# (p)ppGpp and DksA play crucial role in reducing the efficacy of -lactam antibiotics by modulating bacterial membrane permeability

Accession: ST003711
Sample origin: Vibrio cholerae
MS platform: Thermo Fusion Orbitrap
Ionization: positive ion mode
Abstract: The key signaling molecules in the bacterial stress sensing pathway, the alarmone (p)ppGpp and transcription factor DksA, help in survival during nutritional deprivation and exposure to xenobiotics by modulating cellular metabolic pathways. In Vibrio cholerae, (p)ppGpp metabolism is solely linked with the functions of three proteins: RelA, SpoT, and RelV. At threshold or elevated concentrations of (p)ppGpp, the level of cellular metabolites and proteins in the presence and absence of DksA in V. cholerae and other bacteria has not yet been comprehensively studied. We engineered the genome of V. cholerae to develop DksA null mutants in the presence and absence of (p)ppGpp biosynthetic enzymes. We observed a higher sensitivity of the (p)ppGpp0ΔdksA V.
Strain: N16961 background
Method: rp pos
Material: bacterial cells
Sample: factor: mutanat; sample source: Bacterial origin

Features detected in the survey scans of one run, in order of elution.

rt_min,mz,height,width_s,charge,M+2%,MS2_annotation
8.76,249.1123,6.0e4,7,-,-,
8.79,257.1359,7.8e4,9,-,-,
8.88,246.2429,5.3e5,7,1,-,C14H32NO2+
8.88,237.1097,4.8e4,7,-,-,
8.91,239.1983,6.5e5,254,-,-,
8.91,304.2483,8.8e4,7,-,-,C16H34NO4+
8.94,750.1883,2.0e5,7,1,-,
8.94,117.0911,1.2e5,35,-,-,
8.94,149.0122,1.2e5,200,-,-,
8.94,772.1705,6.9e4,7,-,-,
8.97,116.9860,2.7e5,7,-,-,
8.97,193.1587,9.0e4,9,-,-,
8.97,233.1512,8.4e4,9,-,-,
8.97,227.1254,8.0e4,7,-,-,
8.97,306.2639,6.7e4,16,-,-,
8.97,207.0992,4.7e4,7,-,-,
9.00,298.2434,6.8e4,115,-,-,
9.08,351.2490,9.4e4,9,1,-,
9.08,239.1617,9.0e4,227,1,-,
9.08,211.1329,4.8e4,20,-,-,C12H19O3+
9.11,240.2015,9.8e4,254,-,-,
9.11,233.1512,9.6e4,9,-,-,C13H22NaO2+
9.11,309.2037,9.1e4,161,-,-,
9.11,136.0734,5.4e4,229,-,-,
9.11,301.1410,4.3e4,43,1,-,
9.14,245.0786,7.6e5,5,1,-,
9.14,297.2400,4.1e5,126,-,-,C16H34NaO3+
9.14,223.0965,2.2e5,7,-,-,
9.14,177.0546,2.1e5,7,-,-,
9.14,193.1587,1.2e5,7,1,-,C13H21O+
9.14,255.1566,9.1e4,309,1,-,
9.17,283.2244,2.2e5,160,1,-,C15H32NaO3+
9.17,149.0234,6.7e4,9,-,-,
9.17,97.1013,5.0e4,21,-,-,
9.20,268.1544,2.8e5,5,-,-,
9.20,273.1098,2.2e5,7,1,-,
9.20,213.1461,1.0e5,7,-,-,
9.20,101.0033,6.0e4,80,-,-,
9.23,162.0761,3.0e5,115,1,-,C6H12NO4+
9.23,331.2227,1.1e5,5,-,-,C16H31N2O5+
9.23,301.1047,8.0e4,7,-,-,
9.23,372.2435,7.4e4,5,-,-,
9.23,215.1254,5.8e4,99,-,-,
9.23,191.1066,4.7e4,9,-,-,
9.23,134.0812,4.4e4,112,-,-,
9.26,228.1959,8.5e5,7,1,-,C13H26NO2+
9.26,282.2040,6.0e5,7,1,-,
9.26,277.1411,5.1e5,7,-,-,C14H22NaO4+
9.26,255.1594,4.7e5,5,1,-,C14H23O4+
9.26,272.1856,2.1e5,5,-,-,C14H26NO4+
9.26,250.1777,1.6e5,7,-,-,
9.29,158.1541,5.1e5,7,-,-,
9.29,193.1199,1.3e5,7,-,-,
9.29,247.1304,8.8e4,9,1,-,
9.29,171.1380,8.8e4,9,-,-,
9.32,409.1624,1.2e6,7,-,-,
9.32,404.2070,1.0e6,7,-,-,C22H30NO6+
9.32,387.1804,6.0e5,7,-,-,C22H27O6+
9.32,195.1379,4.9e4,9,-,-,
9.35,482.3242,1.6e5,23,1,-,
9.38,274.2742,2.7e6,5,-,-,
9.38,353.6396,1.4e5,5,-,-,
9.38,706.2719,9.5e4,7,-,-,
9.38,235.1693,6.5e4,9,-,-,
9.41,290.2690,1.8e6,7,1,-,C16H36NO3+
9.44,376.2597,6.0e7,7,1,2,C21H34N3O3+
9.44,398.2416,1.7e7,9,1,3,
9.44,393.2862,1.2e7,9,1,2,
9.44,773.4938,1.1e7,5,1,12,
9.44,768.5382,4.7e6,5,1,12,
9.44,421.3173,6.5e5,9,1,3,
9.44,449.3486,5.3e5,9,1,-,
9.44,395.2331,4.8e5,5,-,-,
9.44,476.1842,4.7e5,5,1,-,
9.44,444.2344,3.1e5,5,-,-,
9.44,460.2118,2.8e5,7,1,-,
9.44,230.2479,2.1e5,5,-,-,
9.44,455.3017,1.6e5,7,1,-,
9.44,583.8623,1.6e5,11,-,-,
9.44,432.1790,9.6e4,5,-,-,
9.44,216.6121,9.4e4,5,-,-,
9.44,796.5697,9.2e4,7,1,-,
9.44,672.4922,7.7e4,9,-,-,
9.44,489.3436,6.7e4,5,-,-,
9.44,465.3074,6.4e4,7,-,-,
9.44,466.2291,5.1e4,7,-,-,
9.44,207.6068,5.0e4,7,-,-,
9.44,466.1553,4.5e4,7,1,-,
9.44,446.2317,4.5e4,11,-,-,
9.47,537.3282,3.8e5,9,-,-,
9.47,463.3278,7.2e4,9,1,-,
9.50,219.1591,1.3e5,7,-,-,C11H23O4+
9.50,658.4764,5.3e4,9,-,-,
9.53,241.1410,3.6e5,7,-,-,C11H22NaO4+
9.53,311.1853,2.4e5,5,-,-,
9.53,333.1672,1.8e5,5,-,-,
9.53,273.1097,1.5e5,7,-,-,C14H18NaO4+
9.53,277.1799,1.5e5,7,-,-,C17H25O3+
9.56,317.1723,4.0e5,7,1,-,
9.56,288.2897,2.0e5,7,1,-,
9.56,425.1570,4.9e4,7,-,-,
9.59,304.3000,1.2e7,7,1,2,C21H38N [M]+
9.59,410.2205,2.2e5,5,-,-,
9.59,449.1489,1.6e5,5,-,-,
9.59,583.2551,1.5e5,7,-,-,
9.59,427.2470,1.4e5,5,-,-,
9.59,295.1905,1.4e5,5,-,-,C17H27O4+
9.59,213.1097,1.1e5,69,-,-,
9.59,434.1995,8.3e4,5,-,-,
9.62,765.4653,5.3e4,46,1,-,
9.62,244.2635,5.1e4,11,-,-,
9.62,170.0964,4.3e4,9,-,-,
9.68,432.2382,1.8e6,7,1,-,
9.68,437.1936,1.7e6,7,1,-,
9.68,415.2116,1.1e6,7,-,-,
9.68,249.1849,2.1e5,7,-,-,C16H25O2+
9.68,79.0214,1.3e5,323,-,-,
9.68,149.0961,9.3e4,7,-,-,
9.68,379.2818,5.2e4,12,1,-,
9.68,221.1535,4.3e4,7,-,-,
9.70,239.1982,4.8e5,73,-,-,
9.70,195.1016,8.5e4,7,-,-,
9.70,181.1587,7.4e4,9,-,-,
9.70,412.3211,5.5e4,5,-,-,
9.73,239.1618,2.8e5,9,1,-,
9.73,302.3054,2.3e5,5,-,-,
9.73,233.1538,8.2e4,7,-,-,
9.73,185.1148,4.9e4,75,-,-,
9.73,244.2271,4.8e4,7,-,-,
9.76,272.2585,3.8e5,5,-,-,
9.76,369.3113,3.6e5,7,1,-,C21H41N2O3+
9.76,256.2999,3.5e5,7,1,-,C17H38N+
9.76,293.1748,1.4e5,7,-,-,C17H25O4+
9.76,315.1567,1.3e5,7,-,-,
9.76,387.1932,1.2e5,5,-,-,
9.79,228.1959,1.0e5,7,-,-,C13H26NO2+
9.79,251.1258,7.6e4,5,-,-,
9.79,296.2197,6.5e4,7,-,-,
9.79,286.2741,5.4e4,7,-,-,
9.82,392.2545,6.8e5,5,-,-,C21H34N3O4+
9.82,414.2365,6.6e5,5,-,-,
9.82,409.2811,2.4e5,5,-,-,C21H37N4O4+
9.82,179.1431,9.4e4,25,1,-,C12H19O+
9.82,760.4863,7.9e4,44,1,13,
9.82,316.3211,6.9e4,12,-,-,
9.85,343.2957,1.2e6,7,1,-,Lauramidopropyl betaine; C19H38N2O3 [M+H]+
9.85,221.1537,4.8e4,32,-,-,
9.85,341.0608,4.5e4,7,-,-,
9.88,101.0033,7.2e4,84,-,-,
9.91,332.3314,1.2e7,5,1,3,C23H42N [M]+
9.91,512.5040,2.8e6,27,1,6,C32H66NO3+
9.91,199.1693,4.9e5,9,1,-,C12H23O2+
9.91,221.1512,4.2e5,5,1,-,
9.91,181.1587,1.5e5,7,-,-,
9.91,261.1461,9.5e4,5,-,-,C14H22NaO3+
9.94,738.5043,7.6e5,46,1,8,C39H74NO8P [M+Na]+
9.94,203.1431,2.4e5,9,1,-,C14H19O+
9.94,369.7497,9.2e4,50,1,-,
9.94,225.1250,7.5e4,9,-,-,
9.94,136.0733,4.6e4,78,-,-,
9.97,251.1644,8.4e4,7,-,-,
9.97,385.7245,7.9e4,44,2,-,
9.97,296.2222,7.4e4,5,-,-,
9.97,379.2819,5.9e4,12,1,-,
10.00,326.3781,1.2e5,5,-,-,
10.03,235.1693,3.7e5,7,1,-,C15H23O2+
10.03,277.1799,1.8e5,7,1,-,C17H25O3+
10.06,718.5295,5.9e5,46,-,-,
10.06,193.1587,2.5e5,12,1,-,C13H21O+
10.06,215.1406,9.2e4,12,-,-,
10.06,330.3367,8.2e4,7,-,-,
10.06,634.4441,8.2e4,36,-,-,PE 28:1; C33H64NO8P [M+H]+
10.06,457.3500,6.5e4,7,-,-,
10.06,413.3239,5.4e4,9,-,-,
10.06,501.3761,5.4e4,9,-,-,
10.06,540.4470,4.3e4,9,-,-,
10.09,377.7384,1.9e5,50,2,-,
10.09,424.2459,1.3e5,12,1,-,LPE 14:1; C19H38NO7P [M+H]+
10.09,249.1850,9.9e4,7,-,-,
10.09,288.2533,6.7e4,5,-,-,
10.09,219.1743,4.6e4,21,-,-,
10.12,284.3312,2.8e5,7,1,-,C19H42N+
10.12,337.2349,1.3e5,7,-,-,
10.12,332.2796,6.4e4,7,-,-,
10.15,716.5228,7.2e6,48,1,-,PE 34:2; C39H74NO8P [M+H]+
10.15,298.2742,3.9e5,7,-,-,C18H36NO2+
10.15,200.2009,3.1e5,7,-,-,
10.18,304.2999,3.8e5,9,1,-,
10.18,298.3105,3.0e5,11,1,-,
10.18,706.5018,2.6e5,27,1,10,C37H73NO9P+
10.18,242.2842,2.5e5,7,-,-,C16H36N+
10.18,744.4868,1.9e5,64,-,-,
10.18,370.2512,4.6e4,50,-,-,
10.21,162.0761,2.9e5,178,-,-,C6H12NO4+
10.21,372.3473,2.8e5,7,1,-,
10.21,300.2897,1.9e5,5,-,-,C18H38NO2+
10.21,74.0966,1.1e5,154,-,-,
10.21,394.3293,6.4e4,9,-,-,
10.21,134.0812,5.5e4,75,-,-,
10.21,388.3422,4.4e4,7,-,-,
